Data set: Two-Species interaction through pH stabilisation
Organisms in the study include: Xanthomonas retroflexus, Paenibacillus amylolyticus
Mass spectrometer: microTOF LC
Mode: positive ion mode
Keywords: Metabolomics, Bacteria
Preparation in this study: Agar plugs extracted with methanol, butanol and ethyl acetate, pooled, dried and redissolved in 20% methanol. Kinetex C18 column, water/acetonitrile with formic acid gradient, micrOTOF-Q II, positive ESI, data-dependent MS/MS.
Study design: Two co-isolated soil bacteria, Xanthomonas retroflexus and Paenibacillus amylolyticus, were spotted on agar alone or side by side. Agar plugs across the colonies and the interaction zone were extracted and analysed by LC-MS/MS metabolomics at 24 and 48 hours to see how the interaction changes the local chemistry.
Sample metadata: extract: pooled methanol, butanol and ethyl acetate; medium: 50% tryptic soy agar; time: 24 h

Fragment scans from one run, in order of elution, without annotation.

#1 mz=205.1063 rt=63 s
115.0744 / 38, 117.0791 / 33, 118.0844 / 100, 130.0842 / 22, 132.0976 / 29, 142.0817 / 26, 143.0897 / 62, 144.0966 / 29, 146.0766 / 54, 170.0747 / 19

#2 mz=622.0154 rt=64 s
331.9598 / 17, 351.9646 / 17, 393.9746 / 23, 413.9774 / 21, 415.9739 / 17, 455.9904 / 20, 475.9951 / 36, 477.9917 / 48, 540.0052 / 100, 558.0136 / 35

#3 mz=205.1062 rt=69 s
115.0740 / 40, 117.0788 / 31, 118.0850 / 100, 130.0834 / 22, 132.0986 / 19, 142.0820 / 31, 143.0898 / 59, 144.0963 / 26, 146.0769 / 48, 170.0745 / 16

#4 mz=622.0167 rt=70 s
287.9616 / 16, 393.9755 / 34, 413.9784 / 19, 415.9784 / 18, 455.9902 / 21, 475.9977 / 22, 477.9900 / 37, 540.0079 / 100, 541.0101 / 16, 558.0217 / 32

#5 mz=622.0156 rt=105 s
289.9547 / 23, 331.9591 / 23, 393.9779 / 27, 413.9830 / 21, 415.9823 / 17, 455.9926 / 24, 475.9982 / 18, 477.9919 / 45, 540.0075 / 100, 558.0167 / 27

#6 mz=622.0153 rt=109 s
291.9466 / 10, 331.9567 / 12, 393.9765 / 19, 413.9764 / 13, 455.9921 / 20, 475.9973 / 23, 477.9963 / 29, 540.0100 / 100, 541.0090 / 12, 558.0214 / 29

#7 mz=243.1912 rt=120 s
95.1061 / 6, 102.1123 / 100, 103.1132 / 9, 123.1365 / 23, 124.1421 / 4, 128.1269 / 19, 129.1198 / 4, 184.1811 / 7

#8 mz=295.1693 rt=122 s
91.0754 / 39, 107.0688 / 5, 118.0849 / 8, 119.0679 / 39, 120.0915 / 4, 136.0939 / 100, 137.0964 / 12

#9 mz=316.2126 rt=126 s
102.1121 / 100, 103.1140 / 12, 110.0898 / 5, 114.1121 / 18, 115.0600 / 14, 123.1359 / 27, 128.1257 / 14, 159.1290 / 89

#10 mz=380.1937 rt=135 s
130.0675 / 13, 183.1421 / 9, 200.1651 / 15, 213.1013 / 13, 227.1245 / 13, 255.1212 / 13, 272.1455 / 100, 273.1509 / 10, 315.1846 / 51, 375.1860 / 32

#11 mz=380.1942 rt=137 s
175.1344 / 11, 183.1473 / 12, 200.1642 / 23, 227.1270 / 16, 255.1200 / 16, 272.1452 / 100, 273.1485 / 13, 315.1853 / 55, 316.1930 / 11, 375.1875 / 30

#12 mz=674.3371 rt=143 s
147.0946 / 8, 227.1151 / 5, 233.1410 / 15, 244.1408 / 100, 245.1441 / 12, 261.1363 / 11, 268.1750 / 6, 407.1977 / 5, 504.2494 / 7, 505.2512 / 2

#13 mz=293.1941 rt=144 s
99.0658 / 8, 101.0433 / 4, 102.1117 / 35, 123.1360 / 20, 128.1261 / 5, 145.0669 / 79, 146.0691 / 7, 202.1200 / 100, 203.1253 / 12, 228.1339 / 12

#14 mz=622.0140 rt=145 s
171.0948 / 22, 289.9539 / 18, 331.9656 / 24, 393.9735 / 43, 415.9765 / 18, 455.9931 / 20, 475.9985 / 22, 477.9933 / 58, 540.0112 / 100, 558.0222 / 31

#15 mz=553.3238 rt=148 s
130.0696 / 3, 147.0950 / 10, 183.1638 / 10, 211.1585 / 23, 212.1607 / 3, 227.1151 / 6, 244.1425 / 100, 245.1443 / 12, 292.2122 / 3, 310.2224 / 4

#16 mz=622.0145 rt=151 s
171.0935 / 20, 331.9573 / 23, 351.9650 / 18, 393.9806 / 27, 413.9810 / 18, 455.9940 / 16, 475.9956 / 34, 477.9911 / 35, 540.0082 / 100, 558.0204 / 36

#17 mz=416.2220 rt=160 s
99.0639 / 5, 115.0597 / 7, 123.1350 / 14, 145.0665 / 24, 159.0822 / 16, 202.1201 / 71, 216.1365 / 100, 217.1386 / 12, 228.1343 / 7, 242.1513 / 6

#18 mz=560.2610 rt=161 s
120.1000 / 7, 129.1181 / 5, 141.1191 / 13, 169.1131 / 14, 171.0932 / 6, 217.1439 / 11, 226.1407 / 4, 245.1262 / 100, 246.1295 / 11, 316.1735 / 5

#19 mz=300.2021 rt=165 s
99.0642 / 35, 102.1121 / 57, 115.0592 / 11, 123.1355 / 30, 128.1297 / 10, 145.0675 / 60, 159.0816 / 29, 202.1203 / 100, 203.1251 / 13, 216.1367 / 57

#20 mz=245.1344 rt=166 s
98.0782 / 8, 103.0758 / 23, 120.1010 / 50, 121.1037 / 8, 137.0900 / 6, 153.0817 / 27, 154.0905 / 100, 155.0939 / 15, 172.1269 / 29, 217.1434 / 11

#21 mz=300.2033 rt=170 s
99.0653 / 11, 102.1112 / 30, 115.0598 / 6, 123.1354 / 21, 145.0664 / 33, 159.0816 / 14, 202.1203 / 100, 203.1257 / 13, 216.1362 / 36, 228.1331 / 9

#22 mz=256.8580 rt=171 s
99.0642 / 20, 101.0425 / 9, 102.1124 / 100, 110.0931 / 13, 123.1362 / 34, 128.1237 / 7, 145.0657 / 71, 202.1207 / 81, 203.1227 / 10, 228.1366 / 8

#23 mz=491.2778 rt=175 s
120.1002 / 3, 136.0938 / 21, 137.0956 / 4, 229.1664 / 100, 230.1701 / 12, 235.1567 / 20, 236.1595 / 2, 245.1401 / 18, 246.1427 / 4

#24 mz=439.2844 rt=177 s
116.0912 / 3, 126.0725 / 3, 183.1635 / 21, 184.1655 / 3, 195.1258 / 3, 211.1566 / 23, 229.1671 / 100, 230.1695 / 16, 326.2153 / 65, 327.2177 / 12

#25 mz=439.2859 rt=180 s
126.0727 / 3, 183.1632 / 37, 184.1654 / 3, 195.1266 / 3, 211.1570 / 43, 212.1610 / 5, 229.1666 / 100, 230.1690 / 14, 326.2155 / 66, 327.2172 / 12

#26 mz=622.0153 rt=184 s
197.1418 / 18, 289.9529 / 16, 331.9619 / 21, 393.9760 / 33, 413.9867 / 20, 455.9875 / 27, 475.9986 / 20, 477.9942 / 41, 540.0074 / 100, 558.0216 / 23

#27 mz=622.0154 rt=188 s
171.0924 / 15, 331.9605 / 17, 393.9761 / 32, 413.9771 / 17, 415.9763 / 16, 455.9881 / 22, 475.9985 / 23, 477.9910 / 36, 540.0074 / 100, 558.0157 / 30

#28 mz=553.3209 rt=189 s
129.1191 / 4, 155.1274 / 4, 195.1277 / 5, 200.1532 / 26, 228.1451 / 6, 229.1658 / 99, 230.1727 / 12, 263.1525 / 4, 326.2148 / 100, 327.2176 / 16

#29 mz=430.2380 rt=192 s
99.0653 / 2, 115.0586 / 7, 123.1367 / 3, 159.0811 / 15, 160.0873 / 2, 216.1357 / 100, 217.1389 / 12, 242.1513 / 6, 430.2444 / 3

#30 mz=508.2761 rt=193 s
136.0936 / 31, 155.0970 / 22, 183.1628 / 20, 217.1463 / 32, 229.1659 / 100, 230.1692 / 25, 244.1755 / 43, 252.1445 / 13, 337.2303 / 38, 365.2245 / 23

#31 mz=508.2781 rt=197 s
136.0940 / 44, 155.0979 / 52, 183.1630 / 41, 217.1452 / 74, 244.1777 / 93, 245.1498 / 23, 252.1452 / 41, 261.1336 / 26, 337.2302 / 100, 365.2247 / 46

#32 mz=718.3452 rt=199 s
120.1008 / 3, 203.1341 / 7, 217.1444 / 7, 231.1276 / 12, 244.1410 / 33, 245.1414 / 11, 341.1894 / 100, 342.1912 / 14, 404.1669 / 3, 488.2511 / 4

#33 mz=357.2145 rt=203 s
99.0644 / 20, 115.0614 / 14, 123.1358 / 14, 143.1109 / 18, 145.0667 / 33, 159.0818 / 37, 202.1200 / 65, 216.1357 / 100, 217.1400 / 13, 324.2220 / 12

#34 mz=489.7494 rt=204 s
118.0877 / 36, 123.1366 / 22, 198.0374 / 26, 202.1206 / 65, 216.1362 / 100, 226.1661 / 23, 263.1507 / 30, 285.1927 / 25, 318.1833 / 31, 342.7265 / 43

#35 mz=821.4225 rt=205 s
155.0995 / 23, 169.1489 / 47, 215.1512 / 100, 272.1694 / 46, 338.1420 / 51, 367.2397 / 16, 385.2503 / 19, 409.2159 / 56, 437.2068 / 78, 438.2068 / 18

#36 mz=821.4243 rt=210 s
169.1489 / 34, 215.1520 / 100, 272.1709 / 43, 338.1411 / 46, 367.2377 / 16, 385.2488 / 25, 409.2139 / 62, 437.2092 / 96, 438.2084 / 21, 550.2898 / 16

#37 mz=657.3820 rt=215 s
171.1646 / 8, 195.1260 / 3, 197.1409 / 4, 199.1567 / 11, 263.1494 / 62, 264.1518 / 10, 360.1981 / 100, 361.1990 / 24, 362.2014 / 3, 459.2655 / 3

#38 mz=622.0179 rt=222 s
120.1022 / 31, 171.0934 / 43, 189.1001 / 29, 318.1721 / 32, 393.9738 / 35, 449.2445 / 42, 475.9980 / 26, 477.9929 / 49, 540.0100 / 100, 558.0238 / 34

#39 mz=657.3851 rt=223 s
136.0943 / 6, 171.1666 / 7, 199.1566 / 12, 217.1441 / 7, 226.1634 / 10, 227.1168 / 10, 263.1506 / 59, 264.1531 / 10, 360.1995 / 100, 361.2035 / 20

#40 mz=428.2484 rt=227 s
169.1478 / 41, 171.1292 / 37, 197.1409 / 54, 199.1218 / 70, 202.1202 / 53, 263.1499 / 69, 284.6927 / 39, 296.2050 / 48, 298.1862 / 100, 397.2485 / 71

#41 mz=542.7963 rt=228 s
169.1494 / 14, 197.1411 / 31, 230.1245 / 25, 263.1499 / 100, 264.1526 / 15, 296.2065 / 23, 298.1859 / 11, 331.1688 / 12, 360.1981 / 53, 361.2004 / 11

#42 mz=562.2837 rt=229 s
120.1004 / 20, 129.1214 / 13, 217.1458 / 18, 226.1662 / 31, 245.1398 / 13, 263.1500 / 100, 264.1527 / 19, 326.1789 / 18, 373.2280 / 15, 536.2859 / 22

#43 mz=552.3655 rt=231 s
183.1633 / 24, 211.1572 / 51, 212.1592 / 6, 229.1667 / 100, 230.1697 / 14, 306.2267 / 4, 324.2365 / 8, 342.2443 / 5, 421.2863 / 2, 439.2949 / 2

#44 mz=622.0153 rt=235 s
171.0933 / 19, 318.1577 / 18, 331.9618 / 24, 393.9761 / 33, 413.9818 / 24, 455.9886 / 27, 475.9954 / 24, 477.9927 / 55, 540.0069 / 100, 558.0200 / 34

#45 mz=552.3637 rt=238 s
183.1644 / 24, 211.1577 / 54, 212.1593 / 9, 226.1390 / 5, 229.1665 / 100, 230.1716 / 16, 244.1393 / 7, 306.2274 / 5, 324.2364 / 10

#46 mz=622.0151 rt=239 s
351.2097 / 19, 351.9620 / 20, 393.9784 / 28, 413.9795 / 23, 415.9727 / 19, 455.9858 / 21, 475.9961 / 33, 477.9938 / 39, 540.0073 / 100, 558.0143 / 25

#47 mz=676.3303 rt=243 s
104.0729 / 8, 209.1075 / 10, 217.1452 / 17, 226.1673 / 25, 245.1393 / 9, 263.1499 / 100, 264.1526 / 16, 326.1803 / 10, 376.1776 / 13, 389.2230 / 8

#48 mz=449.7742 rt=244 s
155.0988 / 12, 169.1246 / 21, 183.1634 / 13, 197.1173 / 24, 214.1432 / 35, 217.1470 / 12, 413.2342 / 35, 430.2607 / 100, 431.2632 / 24, 441.2281 / 14

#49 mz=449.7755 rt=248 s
112.1072 / 9, 169.1232 / 20, 183.1643 / 11, 197.1172 / 25, 214.1427 / 36, 311.1907 / 12, 413.2345 / 30, 430.2603 / 100, 431.2625 / 25, 441.2272 / 15

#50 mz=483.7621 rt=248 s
169.1495 / 46, 197.1424 / 89, 263.1495 / 100, 264.1516 / 31, 296.2066 / 74, 310.1484 / 23, 360.1999 / 48, 381.2191 / 29, 395.2703 / 31, 409.2159 / 32

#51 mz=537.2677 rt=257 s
129.1210 / 35, 136.0927 / 17, 169.1492 / 24, 217.1457 / 34, 226.1680 / 50, 240.1449 / 24, 245.1404 / 16, 263.1503 / 100, 264.1542 / 20, 389.2008 / 20

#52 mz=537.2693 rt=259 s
120.0996 / 22, 129.1219 / 32, 169.1491 / 24, 197.1418 / 16, 217.1465 / 36, 226.1668 / 42, 240.1454 / 29, 245.1417 / 25, 263.1496 / 100, 389.2066 / 18

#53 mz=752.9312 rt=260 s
183.1633 / 3, 195.1271 / 4, 263.1497 / 58, 264.1517 / 8, 308.2044 / 4, 360.1992 / 100, 361.2025 / 23, 409.2503 / 3, 537.3037 / 3, 638.3531 / 4

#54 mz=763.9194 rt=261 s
183.1635 / 19, 211.1563 / 21, 263.1503 / 57, 264.1539 / 9, 308.2033 / 10, 360.1974 / 100, 361.2007 / 32, 707.3958 / 15, 707.8954 / 11, 708.3999 / 7

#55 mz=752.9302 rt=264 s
126.0747 / 3, 195.1276 / 3, 211.1575 / 5, 263.1495 / 59, 264.1529 / 8, 308.2053 / 4, 360.1990 / 100, 361.2023 / 21, 362.2042 / 3, 537.2996 / 4

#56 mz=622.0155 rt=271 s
269.9453 / 19, 331.9623 / 27, 393.9802 / 32, 413.9816 / 27, 415.9789 / 22, 455.9918 / 19, 475.9962 / 34, 477.9914 / 59, 540.0065 / 100, 558.0198 / 34

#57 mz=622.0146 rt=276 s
289.9538 / 16, 331.9596 / 25, 393.9784 / 31, 413.9814 / 16, 415.9772 / 20, 455.9915 / 30, 475.9966 / 31, 477.9882 / 53, 540.0099 / 100, 558.0206 / 29

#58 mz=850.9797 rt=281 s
169.1490 / 43, 183.1630 / 22, 211.1587 / 27, 231.1822 / 51, 338.1412 / 58, 409.2131 / 50, 437.2080 / 100, 438.2113 / 23, 441.3125 / 27, 550.2862 / 23

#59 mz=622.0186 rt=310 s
290.9425 / 18, 331.9620 / 32, 393.9773 / 42, 413.9809 / 19, 415.9776 / 28, 455.9866 / 24, 475.9977 / 34, 477.9899 / 64, 540.0076 / 100, 558.0231 / 57

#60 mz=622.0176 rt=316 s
269.9477 / 16, 351.9669 / 16, 393.9766 / 36, 413.9837 / 18, 455.9896 / 25, 475.9998 / 20, 477.9943 / 42, 540.0104 / 100, 541.0118 / 19, 558.0240 / 33

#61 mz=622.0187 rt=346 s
331.9611 / 21, 351.9663 / 13, 393.9782 / 21, 413.9836 / 26, 455.9927 / 17, 475.9966 / 26, 477.9927 / 47, 540.0071 / 100, 541.0114 / 16, 558.0199 / 31

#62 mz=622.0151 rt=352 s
331.9590 / 19, 393.9720 / 23, 413.9797 / 29, 415.9744 / 22, 455.9850 / 15, 475.9968 / 22, 477.9901 / 37, 540.0082 / 100, 541.0075 / 17, 558.0210 / 30

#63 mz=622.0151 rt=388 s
331.9616 / 18, 351.9683 / 22, 393.9758 / 29, 413.9803 / 22, 455.9828 / 21, 475.9936 / 25, 477.9920 / 45, 540.0067 / 100, 541.0094 / 24, 558.0189 / 40

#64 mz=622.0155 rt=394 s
331.9563 / 29, 393.9757 / 36, 413.9807 / 16, 415.9810 / 17, 455.9872 / 31, 475.9999 / 31, 477.9919 / 56, 540.0067 / 100, 541.0074 / 17, 558.0198 / 41

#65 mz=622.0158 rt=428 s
289.9540 / 18, 351.9699 / 18, 393.9754 / 43, 413.9813 / 29, 415.9749 / 22, 455.9944 / 35, 475.9977 / 40, 477.9921 / 34, 540.0082 / 100, 558.0184 / 36

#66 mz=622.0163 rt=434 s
331.9596 / 20, 333.9610 / 19, 393.9739 / 37, 413.9823 / 42, 415.9788 / 35, 475.9943 / 30, 477.9919 / 43, 540.0089 / 100, 541.0039 / 34, 558.0146 / 49

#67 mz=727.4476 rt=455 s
727.4629 / 100

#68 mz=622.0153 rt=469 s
331.9608 / 19, 351.9665 / 20, 393.9760 / 24, 413.9763 / 19, 415.9749 / 24, 455.9864 / 23, 476.0006 / 22, 477.9881 / 52, 540.0074 / 100, 558.0168 / 30

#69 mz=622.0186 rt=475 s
289.9542 / 16, 331.9637 / 18, 393.9754 / 34, 413.9791 / 24, 415.9750 / 15, 455.9880 / 17, 476.0053 / 32, 477.9882 / 54, 540.0092 / 100, 558.0186 / 33

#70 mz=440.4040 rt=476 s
102.1116 / 7, 123.1399 / 3, 283.2727 / 78, 284.2750 / 16, 300.2981 / 17, 301.2978 / 3, 340.3283 / 100, 341.3336 / 27, 342.3370 / 3, 384.3548 / 3

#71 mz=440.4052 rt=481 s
102.1124 / 5, 283.2732 / 67, 284.2778 / 14, 300.2986 / 14, 301.3017 / 3, 340.3291 / 100, 341.3346 / 22, 342.3358 / 5, 384.3496 / 3, 440.4113 / 25

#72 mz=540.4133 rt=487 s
102.1119 / 6, 123.1362 / 6, 283.2728 / 35, 284.2750 / 7, 300.2977 / 3, 340.3281 / 100, 341.3317 / 23, 366.3407 / 5, 367.3474 / 2

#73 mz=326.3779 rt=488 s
186.2355 / 100, 187.2411 / 13

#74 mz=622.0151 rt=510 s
289.9503 / 21, 331.9603 / 26, 393.9798 / 27, 413.9790 / 14, 415.9773 / 17, 455.9922 / 23, 475.9954 / 21, 477.9910 / 32, 540.0089 / 100, 558.0201 / 22

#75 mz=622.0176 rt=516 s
331.9638 / 37, 393.9707 / 37, 413.9830 / 21, 455.9914 / 27, 475.9973 / 43, 477.9889 / 44, 540.0087 / 100, 541.0095 / 19, 558.0189 / 40

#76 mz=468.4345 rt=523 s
102.1112 / 7, 311.3027 / 71, 312.3068 / 13, 328.3273 / 16, 329.3305 / 4, 368.3594 / 100, 369.3596 / 21

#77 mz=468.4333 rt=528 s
102.1118 / 6, 311.3015 / 66, 312.3051 / 12, 328.3273 / 14, 329.3311 / 3, 368.3576 / 100, 369.3610 / 24, 370.3653 / 3, 412.3803 / 2

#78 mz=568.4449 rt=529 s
102.1122 / 7, 123.1372 / 5, 311.3017 / 35, 312.3052 / 5, 328.3301 / 2, 368.3585 / 100, 369.3599 / 22, 370.3634 / 3, 394.3694 / 6

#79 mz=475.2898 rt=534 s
251.0575 / 96, 252.0603 / 11, 307.1173 / 100, 308.1194 / 15, 363.1777 / 72, 364.1822 / 11

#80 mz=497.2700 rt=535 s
364.1740 / 6, 365.1835 / 5, 385.1570 / 10, 441.2197 / 100, 442.2194 / 34

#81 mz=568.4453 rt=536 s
102.1116 / 4, 123.1358 / 4, 311.3028 / 31, 312.3045 / 6, 328.3266 / 3, 368.3574 / 100, 369.3617 / 24, 370.3650 / 3, 394.3742 / 5, 395.3784 / 2

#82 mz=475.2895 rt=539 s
251.0571 / 100, 252.0601 / 12, 307.1164 / 100, 308.1205 / 18, 309.1220 / 3, 363.1771 / 67, 364.1813 / 13, 365.1845 / 3

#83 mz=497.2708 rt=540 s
365.1819 / 15, 441.2196 / 100, 442.2212 / 17

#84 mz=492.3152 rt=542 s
251.0578 / 34, 252.0633 / 3, 307.1184 / 52, 308.1179 / 9, 363.1787 / 100, 364.1816 / 21, 419.2392 / 7, 420.2407 / 3

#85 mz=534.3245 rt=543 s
119.1041 / 15, 251.0572 / 30, 252.0601 / 5, 307.1173 / 64, 308.1208 / 10, 363.1772 / 100, 364.1815 / 18, 419.2337 / 9, 441.2251 / 4, 497.2820 / 18

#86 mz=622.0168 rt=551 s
289.9493 / 22, 331.9590 / 20, 393.9759 / 23, 413.9862 / 26, 415.9770 / 24, 455.9883 / 25, 475.9898 / 25, 477.9888 / 63, 540.0061 / 100, 558.0183 / 41

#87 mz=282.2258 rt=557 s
106.0847 / 5, 134.1150 / 100, 135.1170 / 13, 170.1134 / 2, 210.1406 / 29, 211.1463 / 33, 212.1509 / 5, 224.1573 / 3

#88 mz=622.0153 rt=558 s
289.9526 / 18, 331.9632 / 48, 393.9759 / 29, 415.9802 / 18, 475.9948 / 26, 477.9922 / 50, 540.0098 / 100, 558.0176 / 33

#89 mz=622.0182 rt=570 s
124.1050 / 37, 289.9553 / 16, 331.9638 / 17, 393.9756 / 29, 413.9753 / 17, 455.9895 / 20, 475.9981 / 24, 477.9897 / 40, 540.0075 / 100, 558.0150 / 23

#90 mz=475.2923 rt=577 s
174.0470 / 2, 250.0735 / 28, 251.0671 / 5, 306.1337 / 58, 307.1309 / 11, 362.1929 / 100, 363.1940 / 23, 364.1947 / 4, 418.2506 / 7, 419.2509 / 3

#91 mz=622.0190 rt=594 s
287.9573 / 16, 331.9634 / 20, 351.9651 / 19, 393.9783 / 33, 413.9817 / 20, 455.9860 / 28, 475.9913 / 39, 477.9910 / 34, 540.0089 / 100, 558.0152 / 28

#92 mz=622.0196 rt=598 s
331.9626 / 4, 393.9747 / 4, 413.9865 / 3, 415.9751 / 3, 455.9945 / 5, 476.0019 / 4, 477.9921 / 4, 540.0140 / 13, 558.0187 / 4, 622.0281 / 100

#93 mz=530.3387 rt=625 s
249.0784 / 22, 305.1373 / 36, 361.1970 / 100, 362.2015 / 13, 401.2261 / 8, 417.2483 / 28, 473.3036 / 5

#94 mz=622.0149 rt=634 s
331.9611 / 30, 351.9669 / 25, 393.9773 / 34, 415.9759 / 26, 475.9967 / 34, 477.9899 / 45, 540.0104 / 100, 558.0211 / 43, 619.3945 / 56, 620.4006 / 28

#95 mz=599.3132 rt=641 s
599.3231 / 100

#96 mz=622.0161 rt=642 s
269.9474 / 21, 393.9718 / 34, 413.9780 / 23, 449.2237 / 34, 455.9905 / 23, 475.9966 / 28, 477.9891 / 34, 505.2846 / 52, 540.0089 / 100, 541.0145 / 21

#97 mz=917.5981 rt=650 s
259.1796 / 100, 260.1825 / 17, 415.1787 / 40, 416.1812 / 9, 471.2402 / 26, 472.2419 / 8, 527.3015 / 26, 528.3039 / 10, 563.2284 / 7, 581.2381 / 5

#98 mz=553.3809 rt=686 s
263.2079 / 6, 312.1840 / 2, 313.1889 / 100, 314.1906 / 14, 315.1872 / 4

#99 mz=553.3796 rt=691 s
263.2048 / 5, 312.1790 / 5, 313.1903 / 100, 314.1939 / 17, 550.6223 / 10

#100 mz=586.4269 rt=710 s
282.1787 / 3, 306.1324 / 8, 362.1929 / 16, 418.2548 / 31, 419.2552 / 8, 474.3136 / 100, 475.3159 / 31, 476.3213 / 6, 530.3763 / 28, 531.3765 / 12

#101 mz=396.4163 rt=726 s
130.1762 / 58, 284.2988 / 52, 340.3641 / 100

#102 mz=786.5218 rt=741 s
123.1099 / 15, 124.1057 / 100, 125.1036 / 10, 439.2083 / 8, 495.2656 / 32, 496.2678 / 11, 551.3273 / 28, 552.3284 / 13, 607.3893 / 20, 608.3959 / 10

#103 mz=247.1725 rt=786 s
107.0814 / 5, 124.1064 / 100, 125.1085 / 12, 148.1033 / 28, 165.1301 / 10, 189.1277 / 4

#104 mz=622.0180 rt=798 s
289.9559 / 16, 331.9638 / 26, 393.9808 / 30, 413.9782 / 23, 455.9922 / 24, 475.9948 / 32, 477.9891 / 43, 540.0092 / 100, 541.0124 / 21, 558.0189 / 34
